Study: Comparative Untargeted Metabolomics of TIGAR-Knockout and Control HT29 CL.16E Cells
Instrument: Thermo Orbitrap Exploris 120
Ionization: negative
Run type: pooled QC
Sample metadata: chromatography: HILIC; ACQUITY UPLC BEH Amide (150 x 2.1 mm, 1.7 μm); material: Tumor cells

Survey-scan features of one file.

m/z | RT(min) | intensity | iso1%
735.5216 | 3.36 | 5.7e5 | 42
222.0520 | 3.37 | 6.4e5 | -
192.0666 | 3.38 | 1.0e6 | 11
74.0247 | 3.38 | 5.4e5 | -
689.9960 | 3.38 | 3.5e6 | 28
687.9991 | 3.39 | 2.7e6 | 30
464.3143 | 3.39 | 1.2e6 | 24
167.8366 | 3.39 | 6.4e5 | -
224.0677 | 3.39 | 3.2e6 | 10
283.0507 | 3.39 | 2.3e6 | 13
180.0779 | 3.39 | 5.6e5 | -
98.0247 | 3.40 | 5.4e6 | 5
462.2987 | 3.40 | 7.1e5 | 25
285.1262 | 3.40 | 3.6e6 | 15
354.2029 | 3.40 | 5.4e5 | -
524.2783 | 3.41 | 1.1e6 | 30
167.8366 | 3.41 | 5.6e5 | -
500.2782 | 3.42 | 1.9e6 | 28
436.2830 | 3.43 | 3.1e6 | 24
290.0630 | 3.43 | 5.4e5 | -
478.2937 | 3.43 | 1.7e6 | 26
498.2625 | 3.44 | 1.4e6 | 30
524.2783 | 3.46 | 7.9e5 | 32
98.0247 | 3.47 | 6.0e6 | -
480.3094 | 3.47 | 7.8e5 | 28
486.0761 | 3.47 | 1.5e6 | 14
450.2623 | 3.47 | 1.1e6 | 25
500.2782 | 3.47 | 9.9e5 | 27
556.3176 | 3.48 | 3.2e6 | 29
478.2938 | 3.48 | 2.1e6 | 27
498.2625 | 3.49 | 9.7e5 | -
558.3332 | 3.49 | 1.8e6 | 30
190.0543 | 3.50 | 8.7e5 | -
305.0384 | 3.50 | 1.2e6 | -
452.2780 | 3.50 | 8.4e5 | -
176.0387 | 3.51 | 7.4e5 | -
243.0445 | 3.51 | 5.6e5 | -
272.0711 | 3.51 | 7.9e5 | -
273.1279 | 3.52 | 4.5e6 | 11
113.0357 | 3.52 | 1.5e6 | -
528.2862 | 3.52 | 1.3e6 | -
530.3019 | 3.53 | 6.5e6 | 26
208.0649 | 3.54 | 2.4e6 | 11
248.0347 | 3.54 | 1.1e6 | -
777.4495 | 3.54 | 6.2e5 | 37
275.1038 | 3.55 | 2.2e6 | 17
118.9926 | 3.55 | 5.6e5 | -
751.4339 | 3.55 | 1.0e6 | 44
149.0356 | 3.56 | 2.1e6 | -
117.0194 | 3.56 | 2.1e6 | -
516.3226 | 3.56 | 9.8e5 | -
115.0037 | 3.56 | 5.6e6 | -
526.1653 | 3.56 | 5.2e6 | 22
522.2837 | 3.56 | 4.2e6 | 29
195.0333 | 3.56 | 3.9e6 | 11
292.0165 | 3.56 | 1.6e6 | -
366.0527 | 3.56 | 1.5e6 | -
114.0197 | 3.56 | 1.3e6 | -
322.0271 | 3.56 | 1.2e6 | -
240.0990 | 3.56 | 1.1e6 | -
458.0808 | 3.56 | 1.0e6 | -
231.1350 | 3.56 | 8.5e5 | -
619.2888 | 3.56 | 7.6e5 | -
158.0459 | 3.56 | 7.2e5 | -
331.0608 | 3.56 | 7.2e5 | -
169.0618 | 3.56 | 6.9e5 | -
206.0571 | 3.56 | 6.3e5 | -
160.0074 | 3.56 | 6.2e5 | -
407.2203 | 3.56 | 6.0e5 | -
300.0664 | 3.56 | 5.9e5 | -
209.0949 | 3.56 | 5.4e5 | -
112.9993 | 3.56 | 5.2e5 | -
243.0445 | 3.57 | 6.9e6 | 10
491.0910 | 3.57 | 5.9e6 | 15
201.0881 | 3.57 | 5.6e6 | -
190.0370 | 3.57 | 5.5e6 | -
98.0247 | 3.57 | 5.3e6 | -
460.0963 | 3.57 | 5.3e6 | -
254.0241 | 3.57 | 5.2e6 | -
86.0247 | 3.57 | 5.0e6 | -
457.0966 | 3.57 | 4.9e6 | -
290.0275 | 3.57 | 4.7e6 | -
599.3210 | 3.57 | 4.7e6 | 35
273.0300 | 3.57 | 4.7e6 | -
125.0357 | 3.57 | 4.5e6 | -
524.2994 | 3.57 | 4.5e6 | 37
99.0088 | 3.57 | 4.4e6 | -
341.0321 | 3.57 | 4.2e6 | -
275.0344 | 3.57 | 3.9e6 | 12
113.0357 | 3.57 | 3.8e6 | -
227.1037 | 3.57 | 3.8e6 | -
100.0040 | 3.57 | 3.7e6 | -
288.0296 | 3.57 | 3.6e6 | -
105.9968 | 3.57 | 3.4e6 | -
338.1722 | 3.57 | 3.2e6 | 20
287.0456 | 3.57 | 3.1e6 | -
342.0160 | 3.57 | 3.0e6 | -
312.1566 | 3.57 | 3.0e6 | -
160.0615 | 3.57 | 3.0e6 | -
242.1035 | 3.57 | 2.9e6 | -
111.0200 | 3.57 | 2.7e6 | -
239.0343 | 3.57 | 2.7e6 | -
240.0626 | 3.57 | 2.7e6 | -
183.0775 | 3.57 | 2.5e6 | -
483.0761 | 3.57 | 2.4e6 | -
195.0412 | 3.57 | 2.3e6 | -
146.0459 | 3.57 | 2.3e6 | -
569.2733 | 3.57 | 2.3e6 | 25
571.2890 | 3.57 | 2.1e6 | 23
229.0831 | 3.57 | 2.0e6 | -
169.8336 | 3.57 | 1.9e6 | -
298.1409 | 3.57 | 1.8e6 | -
155.0284 | 3.57 | 1.8e6 | -
343.0291 | 3.57 | 1.8e6 | -
151.0513 | 3.57 | 1.8e6 | -
190.0721 | 3.57 | 1.7e6 | -
494.2521 | 3.57 | 1.7e6 | -
181.0618 | 3.57 | 1.6e6 | -
185.0568 | 3.57 | 1.5e6 | -
274.0140 | 3.57 | 1.5e6 | -
166.0622 | 3.57 | 1.4e6 | -
137.0357 | 3.57 | 1.4e6 | -
134.8662 | 3.57 | 1.4e6 | -
171.0411 | 3.57 | 1.3e6 | -
167.0462 | 3.57 | 1.3e6 | -
533.0657 | 3.57 | 1.3e6 | -
290.0452 | 3.57 | 1.3e6 | -
116.0353 | 3.57 | 1.3e6 | -
229.1346 | 3.57 | 1.3e6 | -
85.0295 | 3.57 | 1.2e6 | -
137.0721 | 3.57 | 1.2e6 | -
74.0247 | 3.57 | 1.2e6 | -
333.0916 | 3.57 | 1.2e6 | -
194.0459 | 3.57 | 1.2e6 | -
386.0770 | 3.57 | 1.2e6 | -
155.0826 | 3.57 | 1.2e6 | -
178.0622 | 3.57 | 1.1e6 | -
97.0407 | 3.57 | 1.1e6 | -
153.0670 | 3.57 | 1.1e6 | -
333.0762 | 3.57 | 1.1e6 | -
143.0462 | 3.57 | 1.1e6 | -
139.0513 | 3.57 | 1.1e6 | -
155.0462 | 3.57 | 1.1e6 | -
130.0146 | 3.57 | 1.0e6 | -
169.0255 | 3.57 | 1.0e6 | -
229.0023 | 3.57 | 9.6e5 | -
152.0023 | 3.57 | 9.5e5 | -
294.0403 | 3.57 | 9.5e5 | -
192.0085 | 3.57 | 9.2e5 | -
189.0340 | 3.57 | 9.2e5 | -
294.0322 | 3.57 | 8.8e5 | -
127.0513 | 3.57 | 8.7e5 | -
183.0411 | 3.57 | 8.6e5 | -
400.1971 | 3.57 | 8.5e5 | -
270.0733 | 3.57 | 8.5e5 | -
496.2678 | 3.57 | 8.4e5 | -
216.9812 | 3.57 | 8.3e5 | -
486.0757 | 3.57 | 8.2e5 | -
503.1021 | 3.57 | 7.8e5 | -
446.0808 | 3.57 | 7.6e5 | -
502.2702 | 3.57 | 7.3e5 | -
595.2892 | 3.57 | 7.3e5 | -
621.3047 | 3.57 | 7.0e5 | -
293.0272 | 3.57 | 6.9e5 | -
338.9956 | 3.57 | 6.8e5 | -
215.1038 | 3.57 | 6.7e5 | -
700.3958 | 3.57 | 6.7e5 | -
198.1135 | 3.57 | 6.3e5 | -
209.0237 | 3.57 | 6.0e5 | -
126.0561 | 3.57 | 5.6e5 | -
83.0138 | 3.57 | 5.5e5 | -
544.3063 | 3.57 | 5.4e5 | -
162.9822 | 3.57 | 5.3e5 | -
251.1037 | 3.57 | 5.3e5 | -
487.1073 | 3.57 | 5.1e5 | -
484.1077 | 3.57 | 5.1e5 | -
276.0660 | 3.57 | 6.8e6 | 11
80.9651 | 3.57 | 4.8e6 | -
304.0372 | 3.57 | 4.7e6 | -
213.0517 | 3.57 | 4.6e6 | 9
272.1252 | 3.57 | 4.5e6 | -
341.0112 | 3.57 | 4.4e6 | -
417.0387 | 3.57 | 4.3e6 | -
132.8679 | 3.57 | 4.1e6 | -
258.0731 | 3.57 | 3.7e6 | 29
191.0197 | 3.57 | 3.7e6 | -
161.0091 | 3.57 | 3.5e6 | -
128.0353 | 3.57 | 3.4e6 | -
309.0431 | 3.57 | 3.0e6 | -
134.8648 | 3.57 | 2.9e6 | -
241.0466 | 3.57 | 2.8e6 | -
316.1211 | 3.57 | 2.7e6 | -
186.0455 | 3.57 | 2.7e6 | -
112.9856 | 3.57 | 2.3e6 | -
186.1136 | 3.57 | 2.2e6 | -
243.0622 | 3.57 | 2.2e6 | -
516.0809 | 3.57 | 2.2e6 | -
392.0400 | 3.57 | 2.1e6 | -
155.0098 | 3.57 | 2.0e6 | -
167.8367 | 3.57 | 1.8e6 | -
261.0187 | 3.57 | 1.6e6 | -
251.0342 | 3.57 | 1.4e6 | -
136.8630 | 3.57 | 1.3e6 | -
115.0097 | 3.57 | 1.3e6 | -
132.0125 | 3.57 | 1.1e6 | -
531.0972 | 3.57 | 1.1e6 | -
147.0299 | 3.57 | 1.1e6 | -
165.0669 | 3.57 | 1.1e6 | -
328.1516 | 3.57 | 1.0e6 | -
177.9910 | 3.57 | 1.0e6 | -
170.0459 | 3.57 | 9.8e5 | -
110.0360 | 3.57 | 9.6e5 | -
197.0567 | 3.57 | 9.6e5 | -
178.0509 | 3.57 | 9.5e5 | -
137.9867 | 3.57 | 9.3e5 | -
235.0395 | 3.57 | 9.2e5 | -
319.0354 | 3.57 | 8.8e5 | -
85.0407 | 3.57 | 8.3e5 | -
96.9601 | 3.57 | 7.9e5 | -
240.0279 | 3.57 | 7.7e5 | -
314.1611 | 3.57 | 7.6e5 | -
557.3097 | 3.57 | 7.4e5 | -
353.0224 | 3.57 | 7.3e5 | -
292.0053 | 3.57 | 7.2e5 | -
471.0758 | 3.57 | 7.1e5 | -
197.8079 | 3.57 | 6.7e5 | -
100.0226 | 3.57 | 6.5e5 | -
199.0378 | 3.57 | 6.4e5 | -
156.0302 | 3.57 | 5.8e5 | -
232.1190 | 3.57 | 5.5e5 | -
284.1252 | 3.57 | 5.3e5 | -
95.9761 | 3.58 | 5.4e6 | -
334.0352 | 3.58 | 4.6e6 | -
323.0191 | 3.58 | 2.9e6 | 35
87.0087 | 3.58 | 2.8e6 | -
103.0401 | 3.58 | 2.4e6 | -
130.0510 | 3.58 | 2.3e6 | -
402.0390 | 3.58 | 2.2e6 | -
134.8947 | 3.58 | 2.1e6 | -
219.1004 | 3.58 | 2.0e6 | -
73.0295 | 3.58 | 2.0e6 | -
276.0619 | 3.58 | 2.0e6 | -
289.1016 | 3.58 | 1.8e6 | -
167.0132 | 3.58 | 1.8e6 | -
144.0302 | 3.58 | 1.6e6 | -
328.0246 | 3.58 | 1.5e6 | -
276.0296 | 3.58 | 1.5e6 | -
209.0568 | 3.58 | 1.1e6 | -
278.1147 | 3.58 | 1.1e6 | -
331.0376 | 3.58 | 9.1e5 | -
136.8917 | 3.58 | 8.3e5 | -
195.0443 | 3.58 | 7.3e5 | -
186.0771 | 3.58 | 6.9e5 | -
405.0385 | 3.58 | 6.2e5 | -
343.0716 | 3.58 | 6.1e5 | -
124.0074 | 3.58 | 6.1e5 | -
94.9806 | 3.58 | 6.1e6 | -
78.9590 | 3.58 | 5.3e6 | -
75.0087 | 3.58 | 4.3e6 | -
129.0306 | 3.58 | 3.9e6 | -
119.0350 | 3.58 | 2.1e6 | -
103.0037 | 3.58 | 1.9e6 | -
394.0879 | 3.58 | 1.7e6 | -
122.9758 | 3.58 | 7.4e5 | -
203.0866 | 3.59 | 2.5e6 | -
483.0957 | 3.59 | 1.8e6 | -
142.0510 | 3.59 | 1.0e6 | -
223.7984 | 3.59 | 8.9e5 | -
221.8005 | 3.59 | 8.1e5 | -
240.0854 | 3.59 | 5.5e5 | -
112.0404 | 3.59 | 6.7e6 | 5
162.9579 | 3.59 | 3.4e6 | -
119.0170 | 3.59 | 3.1e6 | -
396.0809 | 3.59 | 1.9e6 | -
198.9918 | 3.59 | 1.8e6 | -
300.0395 | 3.59 | 1.5e6 | -
460.0429 | 3.59 | 1.2e6 | -
223.0126 | 3.59 | 8.4e5 | -
548.0911 | 3.59 | 8.2e5 | -
528.2941 | 3.59 | 6.6e5 | -
342.0961 | 3.59 | 6.4e5 | 47
321.0511 | 3.59 | 6.3e5 | -
223.0030 | 3.59 | 5.3e5 | -
252.9211 | 3.59 | 4.8e6 | -
306.9990 | 3.59 | 4.6e6 | -
96.9696 | 3.59 | 3.4e6 | -
461.0803 | 3.59 | 3.1e6 | 16
344.9542 | 3.59 | 2.0e6 | -
412.0581 | 3.59 | 2.0e6 | -
150.9802 | 3.59 | 1.9e6 | -
440.0530 | 3.59 | 1.9e6 | -
230.9731 | 3.59 | 1.5e6 | -
315.0123 | 3.59 | 1.4e6 | -
430.0687 | 3.59 | 1.1e6 | -
76.9700 | 3.60 | 4.4e6 | -
137.9406 | 3.60 | 2.8e6 | -
381.0699 | 3.60 | 1.8e6 | -
174.9778 | 3.60 | 1.7e6 | -
504.9657 | 3.60 | 1.6e6 | -
87.0451 | 3.60 | 1.5e6 | -
307.0242 | 3.60 | 1.4e6 | -
176.0564 | 3.60 | 1.1e6 | -
793.3991 | 3.60 | 9.4e5 | -
839.2033 | 3.60 | 7.9e5 | -
302.0552 | 3.60 | 7.0e5 | -
263.0091 | 3.60 | 5.9e5 | -
680.9507 | 3.60 | 5.5e5 | -
255.2330 | 3.60 | 3.6e6 | -
685.2007 | 3.60 | 1.8e6 | 46
516.1307 | 3.60 | 5.9e5 | -
486.0950 | 3.61 | 1.2e6 | -
283.2643 | 3.61 | 1.1e6 | -
131.0350 | 3.61 | 6.5e5 | -
325.0349 | 3.61 | 6.1e5 | -
667.1903 | 3.61 | 5.8e5 | -
137.9406 | 3.61 | 2.6e6 | -
126.0197 | 3.61 | 1.2e6 | -
682.4018 | 3.61 | 8.6e5 | -
332.0923 | 3.62 | 4.9e6 | 17
639.3961 | 3.62 | 2.9e6 | 31
193.0354 | 3.62 | 2.3e6 | -
145.0255 | 3.62 | 2.1e6 | -
102.0197 | 3.62 | 1.4e6 | -
101.0356 | 3.62 | 9.6e5 | -
181.0289 | 3.63 | 8.8e5 | -
119.0170 | 3.63 | 4.0e6 | 5
199.0724 | 3.63 | 3.0e6 | 12
88.0040 | 3.63 | 1.9e6 | -
134.0472 | 3.63 | 1.7e6 | -
360.0850 | 3.63 | 1.6e6 | 17
173.0819 | 3.63 | 7.6e5 | -
314.1359 | 3.63 | 5.8e5 | -
162.9579 | 3.63 | 4.3e6 | -
513.0868 | 3.63 | 1.0e6 | 21
258.1096 | 3.63 | 6.7e5 | -
243.0809 | 3.64 | 3.0e6 | -
291.0405 | 3.64 | 1.2e6 | -
116.9345 | 3.64 | 1.1e6 | -
214.8329 | 3.64 | 7.2e5 | -
191.0244 | 3.64 | 6.3e5 | -
116.9286 | 3.64 | 6.0e5 | -
144.0667 | 3.64 | 5.4e5 | -
275.0344 | 3.64 | 4.7e6 | 12
319.0242 | 3.64 | 4.3e6 | 13
114.9363 | 3.64 | 2.1e6 | -
328.0453 | 3.65 | 1.2e6 | -
485.0747 | 3.65 | 1.2e6 | 15
232.9832 | 3.65 | 1.0e6 | -
215.0562 | 3.65 | 8.9e5 | -
464.0802 | 3.65 | 8.5e5 | 18
423.0096 | 3.65 | 8.0e5 | -
517.0646 | 3.65 | 5.6e5 | -
310.9266 | 3.65 | 5.4e5 | -
76.9700 | 3.65 | 5.3e6 | -
157.0254 | 3.65 | 3.4e6 | 8
185.0221 | 3.65 | 1.1e6 | -
212.8347 | 3.65 | 8.2e5 | -
139.0262 | 3.65 | 7.9e5 | -
380.0359 | 3.65 | 5.8e5 | -
444.9915 | 3.65 | 5.7e5 | -
74.0247 | 3.66 | 3.7e6 | -
113.0357 | 3.66 | 2.2e6 | -
104.0353 | 3.66 | 1.4e6 | -
182.0320 | 3.66 | 1.2e6 | -
130.9312 | 3.66 | 9.0e5 | -
72.0455 | 3.66 | 6.2e5 | -
217.0830 | 3.66 | 2.7e6 | -
72.9931 | 3.66 | 1.9e6 | -
84.0455 | 3.66 | 1.0e6 | -
72.0091 | 3.67 | 4.9e6 | -
105.0194 | 3.67 | 1.4e6 | -
96.9774 | 3.67 | 5.7e5 | -
187.0725 | 3.67 | 5.4e5 | -
286.0505 | 3.67 | 2.7e6 | -
369.1776 | 3.67 | 2.2e6 | 17
257.9885 | 3.67 | 1.1e6 | -
287.0860 | 3.67 | 1.0e6 | -
355.0019 | 3.67 | 8.5e5 | -
228.0708 | 3.67 | 6.8e5 | -
334.0175 | 3.67 | 5.7e5 | -
92.9280 | 3.67 | 5.3e5 | -
162.9580 | 3.68 | 4.5e6 | -
238.0253 | 3.68 | 2.4e6 | -
377.0655 | 3.68 | 2.0e6 | -
435.0285 | 3.68 | 1.2e6 | -
397.0724 | 3.68 | 1.1e6 | -
371.9975 | 3.68 | 1.0e6 | -
342.0244 | 3.68 | 9.2e5 | -
240.0627 | 3.68 | 9.1e5 | -
304.0247 | 3.68 | 8.9e5 | -
240.0224 | 3.68 | 8.5e5 | -
274.0505 | 3.68 | 7.7e5 | -
313.1407 | 3.68 | 7.1e5 | -
373.1012 | 3.68 | 6.5e5 | -
272.0711 | 3.68 | 6.5e5 | -
469.1413 | 3.68 | 6.0e5 | -
399.0696 | 3.68 | 5.9e5 | -
194.0571 | 3.68 | 5.5e5 | -
345.0870 | 3.68 | 5.5e5 | -
314.0834 | 3.68 | 5.3e5 | -
